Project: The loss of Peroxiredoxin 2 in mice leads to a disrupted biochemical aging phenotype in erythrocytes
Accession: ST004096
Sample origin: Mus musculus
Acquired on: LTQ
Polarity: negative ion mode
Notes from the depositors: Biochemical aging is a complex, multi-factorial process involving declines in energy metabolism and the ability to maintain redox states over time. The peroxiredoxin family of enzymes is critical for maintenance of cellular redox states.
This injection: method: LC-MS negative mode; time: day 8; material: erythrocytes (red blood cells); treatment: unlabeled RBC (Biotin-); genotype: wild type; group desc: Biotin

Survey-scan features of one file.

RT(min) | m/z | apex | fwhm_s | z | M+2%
3.75 | 294.5 | 1.6e3 | 5 | - | -
3.75 | 414.8 | 1.4e3 | 4 | - | -
3.75 | 280.4 | 2.1e3 | 5 | - | -
3.75 | 358.9 | 1.4e3 | 8 | - | -
3.77 | 230.0 | 3.2e3 | 30 | - | -
3.77 | 502.0 | 1.8e3 | 4 | - | -
3.77 | 447.8 | 1.7e3 | 6 | - | -
3.77 | 554.5 | 1.5e3 | 5 | - | -
3.77 | 332.6 | 1.5e3 | 11 | - | -
3.77 | 658.5 | 1.4e3 | 5 | - | -
3.77 | 339.4 | 1.3e3 | 5 | - | -
3.78 | 590.1 | 1.6e3 | 7 | - | -
3.79 | 301.1 | 5.8e3 | 3 | - | -
3.79 | 261.1 | 2.4e3 | 46 | - | -
3.79 | 390.2 | 1.5e3 | 3 | - | -
3.79 | 388.9 | 1.5e3 | 8 | - | -
3.79 | 376.2 | 1.4e3 | 4 | - | -
3.79 | 400.9 | 2.8e3 | 13 | - | -
3.79 | 362.7 | 2.4e3 | 4 | - | -
3.79 | 500.3 | 2.0e3 | 5 | - | -
3.79 | 501.2 | 1.9e3 | 7 | - | -
3.79 | 367.5 | 1.6e3 | 5 | - | -
3.79 | 587.7 | 1.5e3 | 3 | - | -
3.79 | 406.7 | 1.4e3 | 3 | - | -
3.80 | 204.2 | 3.3e3 | 3 | - | -
3.80 | 454.3 | 2.4e3 | 2 | - | -
3.80 | 353.6 | 1.6e3 | 3 | - | -
3.80 | 551.0 | 1.4e3 | 4 | - | -
3.81 | 242.4 | 3.8e3 | 7 | - | -
3.81 | 316.5 | 3.6e3 | 28 | - | -
3.81 | 262.1 | 1.6e3 | 3 | - | -
3.81 | 601.3 | 1.6e3 | 3 | - | -
3.82 | 344.0 | 2.8e3 | 3 | - | -
3.82 | 396.4 | 2.0e3 | 3 | 1 | -
3.82 | 220.2 | 1.6e3 | 23 | - | -
3.82 | 263.1 | 1.5e3 | 3 | - | -
3.82 | 248.5 | 1.3e3 | 5 | - | -
3.82 | 310.7 | 2.3e3 | 2 | - | -
3.82 | 302.2 | 1.8e3 | 9 | - | -
3.82 | 599.2 | 1.8e3 | 3 | - | -
3.82 | 549.0 | 1.7e3 | 4 | - | -
3.82 | 493.9 | 1.6e3 | 4 | - | -
3.83 | 211.1 | 8.2e3 | 5 | - | -
3.83 | 249.1 | 2.3e3 | 10 | - | -
3.83 | 434.7 | 1.8e3 | 10 | - | -
3.83 | 414.0 | 1.7e3 | 4 | - | -
3.83 | 431.0 | 1.6e3 | 2 | - | -
3.83 | 342.7 | 1.6e3 | 3 | - | -
3.83 | 370.7 | 1.6e3 | 5 | - | -
3.83 | 392.6 | 1.5e3 | 7 | - | -
3.83 | 719.1 | 1.4e3 | 2 | - | -
3.83 | 387.7 | 1.4e3 | 8 | - | -
3.84 | 399.9 | 1.6e3 | 5 | - | -
3.84 | 513.4 | 1.5e3 | 4 | - | -
3.85 | 264.5 | 2.1e3 | 8 | - | -
3.85 | 327.2 | 1.9e3 | 8 | - | -
3.85 | 330.5 | 3.4e3 | 26 | - | -
3.85 | 300.4 | 2.3e3 | 3 | - | -
3.85 | 339.3 | 2.0e3 | 6 | - | -
3.85 | 387.0 | 1.6e3 | 5 | - | -
3.85 | 524.4 | 1.5e3 | 8 | - | -
3.85 | 537.7 | 1.4e3 | 8 | - | -
3.86 | 272.7 | 2.5e3 | 8 | - | -
3.86 | 407.7 | 1.7e3 | 3 | - | -
3.86 | 356.2 | 1.7e3 | 7 | - | -
3.86 | 546.5 | 1.4e3 | 7 | - | -
3.86 | 480.0 | 1.4e3 | 2 | - | -
3.87 | 341.3 | 1.7e3 | 3 | - | -
3.87 | 426.3 | 1.7e3 | 3 | - | -
3.87 | 445.3 | 1.5e3 | 5 | - | -
3.87 | 605.6 | 1.5e3 | 4 | - | -
3.87 | 268.3 | 1.4e3 | 4 | - | -
3.88 | 331.2 | 1.7e3 | 5 | - | -
3.88 | 518.5 | 1.5e3 | 4 | - | -
3.88 | 378.9 | 1.5e3 | 6 | - | -
3.88 | 373.5 | 2.2e3 | 5 | - | -
3.88 | 266.4 | 2.1e3 | 14 | - | -
3.88 | 366.5 | 1.6e3 | 4 | - | -
3.88 | 454.7 | 1.5e3 | 5 | - | -
3.88 | 495.7 | 1.5e3 | 4 | - | -
3.88 | 462.6 | 1.4e3 | 2 | - | -
3.89 | 313.2 | 4.0e3 | 5 | - | -
3.89 | 522.2 | 1.7e3 | 10 | - | -
3.89 | 314.2 | 1.7e3 | 5 | - | -
3.89 | 385.4 | 1.6e3 | 7 | - | -
3.90 | 418.4 | 2.6e3 | 11 | - | -
3.90 | 309.1 | 2.2e3 | 12 | - | -
3.90 | 444.0 | 1.7e3 | 4 | - | -
3.90 | 248.2 | 1.4e3 | 4 | - | -
3.90 | 403.2 | 1.4e3 | 2 | - | -
3.90 | 461.2 | 1.4e3 | 4 | - | -
3.91 | 250.2 | 2.3e3 | 7 | - | -
3.91 | 456.4 | 2.1e3 | 5 | - | -
3.91 | 220.4 | 1.8e3 | 3 | - | -
3.91 | 435.3 | 1.8e3 | 3 | - | -
3.91 | 501.9 | 1.6e3 | 6 | - | -
3.91 | 345.8 | 1.4e3 | 6 | - | -
3.91 | 303.1 | 1.6e3 | 3 | - | -
3.91 | 423.7 | 1.5e3 | 4 | - | -
3.91 | 406.8 | 1.3e3 | 5 | - | -
3.91 | 238.2 | 1.3e3 | 9 | - | -
3.92 | 529.9 | 2.2e3 | 2 | - | -
3.92 | 324.7 | 2.1e3 | 9 | - | -
3.92 | 540.4 | 2.0e3 | 4 | - | -
3.92 | 508.7 | 1.6e3 | 7 | - | -
3.93 | 363.3 | 2.3e3 | 8 | - | -
3.93 | 415.0 | 1.6e3 | 8 | - | -
3.93 | 240.2 | 1.6e3 | 3 | - | -
3.93 | 512.6 | 1.3e3 | 3 | - | -
3.93 | 439.8 | 1.3e3 | 5 | - | -
3.94 | 333.5 | 3.6e3 | 5 | - | -
3.94 | 329.2 | 2.6e3 | 3 | - | -
3.94 | 371.6 | 2.2e3 | 6 | - | -
3.94 | 264.3 | 1.9e3 | 9 | - | -
3.94 | 202.3 | 5.4e3 | 3 | - | -
3.94 | 400.0 | 1.9e3 | 3 | - | -
3.94 | 289.2 | 1.6e3 | 3 | - | -
3.94 | 340.4 | 1.5e3 | 3 | - | -
3.94 | 485.0 | 1.5e3 | 5 | - | -
3.94 | 413.6 | 1.5e3 | 6 | - | -
3.95 | 433.6 | 1.7e3 | 3 | - | -
3.95 | 344.7 | 1.6e3 | 9 | - | -
3.95 | 455.8 | 1.5e3 | 3 | - | -
3.95 | 430.6 | 1.3e3 | 2 | - | -
3.95 | 428.2 | 1.3e3 | 6 | - | -
3.96 | 242.3 | 1.7e4 | 2 | - | -
3.96 | 562.1 | 1.5e3 | 4 | - | -
3.96 | 362.3 | 1.5e3 | 9 | - | -
3.96 | 308.6 | 1.5e3 | 5 | - | -
3.96 | 386.5 | 1.4e3 | 9 | - | -
3.97 | 298.2 | 8.0e3 | 2 | - | -
3.97 | 580.2 | 1.5e3 | 3 | - | -
3.97 | 341.2 | 2.2e3 | 4 | 1 | -
3.97 | 429.4 | 1.5e3 | 3 | - | -
3.98 | 267.2 | 2.6e3 | 25 | - | -
3.98 | 338.8 | 2.5e3 | 5 | - | -
3.98 | 274.3 | 1.8e3 | 3 | - | -
3.98 | 220.2 | 1.5e3 | 6 | - | -
3.98 | 546.7 | 1.3e3 | 5 | - | -
3.99 | 417.2 | 2.8e3 | 9 | - | -
3.99 | 399.1 | 2.0e3 | 5 | - | -
3.99 | 502.5 | 2.0e3 | 10 | 1 | -
3.99 | 500.9 | 1.7e3 | 8 | - | -
3.99 | 642.3 | 1.6e3 | 8 | - | -
3.99 | 437.4 | 1.5e3 | 3 | - | -
4.00 | 228.3 | 4.3e3 | 5 | - | -
4.00 | 328.5 | 3.2e3 | 10 | - | -
4.00 | 398.7 | 2.3e3 | 5 | - | -
4.00 | 268.6 | 1.8e3 | 4 | - | -
4.00 | 468.6 | 1.4e3 | 6 | - | -
4.00 | 585.2 | 1.4e3 | 3 | - | -
4.00 | 572.1 | 1.3e3 | 4 | - | -
4.00 | 518.0 | 2.5e3 | 5 | - | -
4.00 | 260.2 | 2.0e3 | 6 | - | -
4.00 | 293.2 | 1.9e3 | 8 | - | -
4.00 | 258.4 | 1.8e3 | 9 | - | -
4.01 | 259.1 | 3.6e3 | 4 | - | -
4.01 | 541.6 | 1.6e3 | 3 | - | -
4.02 | 313.2 | 9.1e3 | 3 | - | -
4.02 | 252.1 | 3.5e3 | 2 | - | -
4.02 | 329.6 | 3.4e3 | 4 | - | -
4.02 | 355.0 | 2.6e3 | 4 | - | -
4.02 | 480.9 | 2.0e3 | 5 | - | -
4.02 | 308.9 | 2.0e3 | 5 | - | -
4.02 | 288.6 | 1.8e3 | 2 | - | -
4.02 | 629.1 | 1.8e3 | 3 | - | -
4.02 | 335.5 | 1.5e3 | 5 | - | -
4.02 | 357.5 | 1.3e3 | 3 | - | -
4.03 | 178.2 | 4.9e3 | 4 | - | -
4.03 | 314.2 | 3.6e3 | 5 | - | -
4.03 | 223.1 | 3.3e3 | 3 | - | -
4.03 | 638.5 | 2.0e3 | 2 | - | -
4.03 | 397.0 | 1.8e3 | 5 | 1 | -
4.03 | 389.4 | 1.8e3 | 2 | - | -
4.03 | 723.0 | 1.5e3 | 3 | - | -
4.03 | 614.8 | 1.4e3 | 4 | - | -
4.03 | 584.3 | 1.4e3 | 5 | - | -
4.03 | 587.9 | 9.0e3 | 2 | - | -
4.03 | 218.1 | 7.2e3 | 3 | - | -
4.03 | 232.2 | 4.0e3 | 2 | - | -
4.03 | 418.7 | 3.7e3 | 5 | - | -
4.03 | 239.1 | 2.9e3 | 11 | - | -
4.03 | 607.9 | 2.7e3 | 4 | - | -
4.03 | 620.3 | 2.5e3 | 3 | - | -
4.03 | 757.7 | 2.4e3 | 3 | - | -
4.03 | 454.3 | 2.3e3 | 4 | - | -
4.03 | 423.3 | 2.3e3 | 4 | - | -
4.03 | 771.4 | 2.0e3 | 2 | - | -
4.03 | 142.2 | 1.9e3 | 6 | - | -
4.03 | 310.3 | 1.9e3 | 5 | - | -
4.03 | 817.8 | 1.8e3 | 5 | - | -
4.03 | 461.6 | 1.6e3 | 4 | - | -
4.03 | 726.2 | 1.6e3 | 2 | - | -
4.03 | 843.8 | 1.6e3 | 3 | - | -
4.03 | 389.0 | 1.5e3 | 7 | - | -
4.03 | 413.3 | 1.5e3 | 5 | - | -
4.03 | 476.1 | 1.5e3 | 5 | - | -
4.03 | 611.0 | 1.4e3 | 2 | - | -
4.03 | 360.7 | 1.4e3 | 2 | - | -
4.03 | 387.9 | 1.3e3 | 2 | - | -
4.04 | 253.1 | 1.2e4 | 2 | - | -
4.04 | 316.0 | 9.8e3 | 2 | - | -
4.04 | 228.3 | 8.4e3 | 3 | - | -
4.04 | 111.2 | 3.8e3 | 2 | - | -
4.04 | 394.3 | 3.7e3 | 4 | - | -
4.04 | 348.8 | 3.3e3 | 2 | - | -
4.04 | 264.9 | 3.0e3 | 2 | - | -
4.04 | 597.0 | 2.7e3 | 3 | - | -
4.04 | 442.6 | 2.7e3 | 5 | - | -
4.04 | 417.6 | 2.6e3 | 3 | - | -
4.04 | 300.5 | 2.5e3 | 5 | - | -
4.04 | 226.1 | 2.3e3 | 3 | - | -
4.04 | 552.7 | 2.3e3 | 2 | - | -
4.04 | 331.7 | 2.2e3 | 4 | - | -
4.04 | 382.3 | 2.2e3 | 1 | - | -
4.04 | 431.6 | 2.1e3 | 3 | - | -
4.04 | 732.1 | 2.0e3 | 2 | - | -
4.04 | 609.5 | 1.9e3 | 4 | - | -
4.04 | 662.5 | 1.9e3 | 5 | 1 | -
4.04 | 698.4 | 1.8e3 | 2 | - | -
4.04 | 415.6 | 1.7e3 | 2 | - | -
4.04 | 762.3 | 1.7e3 | 2 | - | -
4.04 | 628.5 | 1.6e3 | 5 | - | -
4.04 | 686.7 | 1.6e3 | 3 | - | -
4.04 | 705.2 | 1.5e3 | 5 | - | -
4.04 | 463.9 | 1.4e3 | 6 | - | -
4.04 | 337.4 | 1.4e3 | 3 | - | -
4.04 | 835.6 | 1.4e3 | 4 | - | -
4.05 | 587.4 | 1.2e4 | 2 | - | -
4.05 | 219.1 | 1.0e4 | 3 | - | -
4.05 | 203.2 | 9.3e3 | 3 | - | -
4.05 | 215.2 | 6.6e3 | 3 | - | -
4.05 | 379.2 | 2.6e3 | 2 | - | -
4.05 | 657.9 | 2.4e3 | 2 | - | -
4.05 | 425.7 | 2.2e3 | 4 | - | -
4.05 | 224.4 | 2.0e3 | 3 | - | -
4.05 | 424.8 | 1.8e3 | 5 | - | -
4.05 | 293.8 | 1.8e3 | 8 | - | -
4.05 | 534.8 | 1.8e3 | 2 | 1 | -
4.05 | 263.3 | 1.8e3 | 5 | - | -
4.05 | 493.9 | 1.8e3 | 10 | - | -
4.05 | 482.6 | 1.7e3 | 4 | - | -
4.05 | 466.0 | 1.6e3 | 6 | - | -
4.05 | 656.4 | 1.6e3 | 2 | - | -
4.05 | 476.8 | 1.6e3 | 3 | - | -
4.05 | 631.5 | 1.6e3 | 4 | - | -
4.05 | 647.4 | 1.4e3 | 2 | - | -
4.05 | 306.2 | 1.4e3 | 7 | - | -
4.05 | 414.7 | 1.4e3 | 5 | - | -
4.05 | 343.0 | 2.6e3 | 9 | - | -
4.05 | 276.5 | 2.2e3 | 2 | - | -
4.05 | 421.8 | 1.7e3 | 3 | - | -
4.05 | 689.4 | 1.6e3 | 6 | - | -
4.05 | 520.5 | 1.6e3 | 10 | - | -
4.05 | 498.8 | 1.5e3 | 2 | - | -
4.05 | 528.3 | 1.5e3 | 2 | - | -
4.05 | 815.3 | 1.5e3 | 4 | - | -
4.06 | 448.2 | 2.2e3 | 3 | - | -
4.06 | 648.3 | 2.1e3 | 6 | - | -
4.06 | 216.2 | 2.1e3 | 15 | - | -
4.06 | 342.4 | 1.8e3 | 4 | - | -
4.06 | 452.6 | 1.8e3 | 3 | - | -
4.06 | 286.2 | 1.6e3 | 8 | - | -
4.06 | 608.4 | 1.5e3 | 2 | - | -
4.06 | 623.3 | 1.4e3 | 5 | - | -
4.07 | 432.9 | 1.6e3 | 5 | - | -
4.07 | 361.3 | 1.4e3 | 3 | - | -
4.07 | 234.1 | 1.9e3 | 3 | - | -
4.07 | 518.5 | 1.7e3 | 4 | - | -
4.07 | 353.0 | 1.7e3 | 2 | - | -
4.07 | 374.0 | 1.6e3 | 3 | - | -
4.07 | 634.7 | 1.5e3 | 4 | - | -
4.07 | 348.0 | 1.4e3 | 8 | - | -
4.07 | 742.2 | 1.4e3 | 3 | - | -
4.08 | 313.2 | 5.9e3 | 3 | - | -
4.08 | 268.3 | 2.8e3 | 3 | - | -
4.08 | 303.4 | 1.8e3 | 3 | - | -
4.08 | 400.2 | 1.6e3 | 3 | - | -
4.08 | 792.4 | 1.4e3 | 6 | - | -
4.08 | 324.4 | 1.3e3 | 3 | - | -
4.09 | 587.8 | 8.8e3 | 2 | 1 | 21
4.09 | 686.3 | 2.8e3 | 2 | 1 | -
4.09 | 418.0 | 2.7e3 | 3 | - | -
4.09 | 533.1 | 2.6e3 | 3 | - | -
4.09 | 363.5 | 1.7e3 | 3 | - | -
4.09 | 632.2 | 1.6e3 | 2 | - | -
4.10 | 301.7 | 9.0e3 | 4 | - | -
4.10 | 626.3 | 4.2e3 | 4 | 1 | -
4.10 | 532.8 | 2.5e3 | 3 | - | -
4.10 | 398.2 | 1.5e3 | 2 | - | -
4.10 | 865.1 | 1.4e3 | 2 | - | -
4.10 | 606.2 | 4.4e3 | 4 | - | -
4.11 | 301.1 | 3.0e3 | 8 | - | -
4.11 | 384.7 | 2.1e3 | 1 | - | -
4.12 | 392.6 | 2.1e3 | 4 | - | -
4.12 | 660.7 | 1.4e3 | 5 | - | -
4.12 | 387.6 | 1.3e3 | 5 | - | -
4.13 | 246.1 | 2.0e3 | 4 | - | -
4.13 | 546.6 | 1.8e3 | 4 | - | -
4.13 | 484.3 | 1.8e3 | 4 | - | -
4.13 | 468.6 | 1.4e3 | 4 | - | -
4.13 | 617.2 | 1.4e3 | 5 | - | -
4.13 | 411.7 | 1.4e3 | 4 | - | -
4.13 | 343.8 | 1.3e3 | 7 | - | -
4.13 | 252.6 | 2.9e3 | 3 | - | -
4.13 | 370.7 | 1.9e3 | 13 | - | -
4.13 | 461.9 | 1.6e3 | 5 | - | -
4.13 | 460.8 | 1.6e3 | 10 | - | -
4.13 | 386.7 | 1.5e3 | 5 | - | -
4.13 | 385.5 | 1.5e3 | 4 | - | -
4.13 | 516.8 | 1.4e3 | 4 | - | -
4.14 | 327.3 | 3.1e3 | 10 | - | -
4.14 | 400.7 | 2.8e3 | 3 | - | -
4.14 | 402.5 | 2.2e3 | 3 | - | -
4.14 | 462.7 | 2.2e3 | 4 | - | -
4.14 | 338.6 | 2.1e3 | 5 | - | -
4.14 | 539.6 | 2.0e3 | 4 | - | -
4.14 | 396.3 | 1.8e3 | 7 | - | -
4.14 | 415.1 | 1.8e3 | 4 | - | -
4.14 | 493.6 | 1.5e3 | 4 | - | -
4.14 | 355.4 | 1.5e3 | 5 | - | -
4.14 | 420.4 | 1.4e3 | 3 | - | -
4.15 | 249.2 | 2.1e3 | 4 | - | -
4.15 | 435.5 | 1.9e3 | 3 | - | -
4.15 | 395.8 | 1.6e3 | 9 | - | -
4.15 | 362.5 | 1.4e3 | 8 | - | -
4.15 | 434.6 | 1.4e3 | 8 | - | -
4.15 | 489.9 | 1.3e3 | 5 | - | -
4.16 | 343.2 | 2.3e3 | 13 | - | -
4.16 | 252.1 | 2.1e3 | 6 | - | -
4.16 | 273.1 | 2.0e3 | 4 | - | -
4.16 | 313.2 | 6.5e3 | 4 | - | -
4.16 | 314.4 | 2.9e3 | 3 | - | -
4.16 | 309.2 | 2.5e3 | 7 | - | -
4.16 | 442.4 | 1.9e3 | 5 | - | -
4.16 | 325.6 | 1.7e3 | 3 | - | -
4.16 | 332.0 | 1.5e3 | 3 | - | -
4.17 | 344.5 | 2.3e3 | 4 | - | -
4.17 | 474.7 | 1.9e3 | 9 | - | -
4.17 | 425.6 | 1.8e3 | 2 | - | -
4.17 | 524.8 | 1.8e3 | 5 | - | -
4.17 | 446.6 | 1.8e3 | 4 | - | -
4.17 | 357.5 | 1.8e3 | 13 | - | -
4.17 | 276.2 | 1.5e3 | 7 | - | -
4.17 | 656.3 | 1.4e3 | 3 | - | -
4.18 | 162.1 | 8.8e3 | 3 | - | -
4.18 | 418.5 | 4.3e3 | 15 | - | -
4.18 | 303.3 | 2.5e3 | 5 | - | -
4.18 | 524.2 | 2.1e3 | 9 | - | -
4.18 | 477.8 | 2.0e3 | 9 | - | -
4.18 | 350.8 | 1.9e3 | 3 | - | -
4.18 | 475.9 | 1.5e3 | 3 | - | -
4.18 | 482.3 | 1.5e3 | 3 | - | -
4.18 | 471.0 | 1.4e3 | 4 | - | -
4.19 | 328.4 | 3.4e3 | 13 | - | -
4.19 | 291.2 | 1.7e3 | 5 | - | -
4.19 | 506.9 | 1.7e3 | 2 | - | -
4.19 | 432.5 | 1.5e3 | 3 | - | -
4.19 | 236.2 | 1.3e3 | 7 | - | -
4.19 | 404.7 | 1.3e3 | 7 | - | -
4.19 | 635.1 | 1.6e3 | 5 | - | -
4.20 | 272.7 | 2.4e3 | 3 | - | -
4.20 | 523.8 | 1.8e3 | 8 | - | -
4.20 | 429.5 | 1.8e3 | 4 | - | -
4.20 | 424.7 | 1.7e3 | 6 | - | -
4.20 | 514.2 | 1.6e3 | 5 | - | -
4.20 | 357.9 | 1.4e3 | 2 | - | -
4.21 | 237.2 | 3.0e3 | 3 | - | -
4.21 | 314.9 | 2.2e3 | 4 | - | -
4.22 | 533.8 | 1.6e3 | 3 | - | -
4.22 | 384.2 | 1.4e3 | 3 | - | -
4.22 | 502.3 | 5.1e3 | 3 | - | -
4.22 | 484.6 | 2.2e3 | 14 | - | -
4.22 | 315.2 | 2.1e3 | 9 | - | -
4.22 | 385.5 | 1.7e3 | 4 | - | -
4.22 | 324.3 | 1.4e3 | 5 | - | -
4.22 | 702.3 | 1.4e3 | 2 | - | -
4.23 | 254.5 | 9.3e3 | 12 | - | -
4.23 | 367.5 | 2.5e3 | 3 | - | -
4.23 | 568.4 | 1.7e3 | 5 | - | -
4.23 | 543.4 | 1.6e3 | 4 | - | -
4.23 | 401.8 | 1.5e3 | 7 | - | -
4.23 | 339.6 | 1.5e3 | 8 | - | -
4.23 | 655.1 | 1.4e3 | 6 | - | -
4.23 | 584.6 | 1.4e3 | 4 | - | -
4.23 | 355.2 | 1.3e3 | 10 | - | -
4.23 | 454.4 | 1.3e3 | 2 | - | -
4.24 | 376.5 | 2.4e3 | 3 | - | -
4.24 | 326.3 | 2.2e3 | 5 | - | -
4.24 | 466.2 | 1.7e3 | 4 | - | -
4.24 | 482.8 | 1.6e3 | 3 | - | -
4.24 | 434.3 | 1.4e3 | 7 | - | -
4.25 | 418.1 | 3.2e3 | 5 | - | -
4.25 | 564.4 | 1.3e3 | 6 | - | -
4.25 | 373.4 | 1.9e3 | 10 | - | -
4.25 | 324.9 | 1.8e3 | 4 | - | -
4.25 | 378.4 | 1.6e3 | 6 | - | -
4.25 | 641.7 | 1.5e3 | 5 | - | -
4.25 | 432.8 | 1.4e3 | 3 | - | -
4.25 | 449.2 | 1.3e3 | 5 | - | -
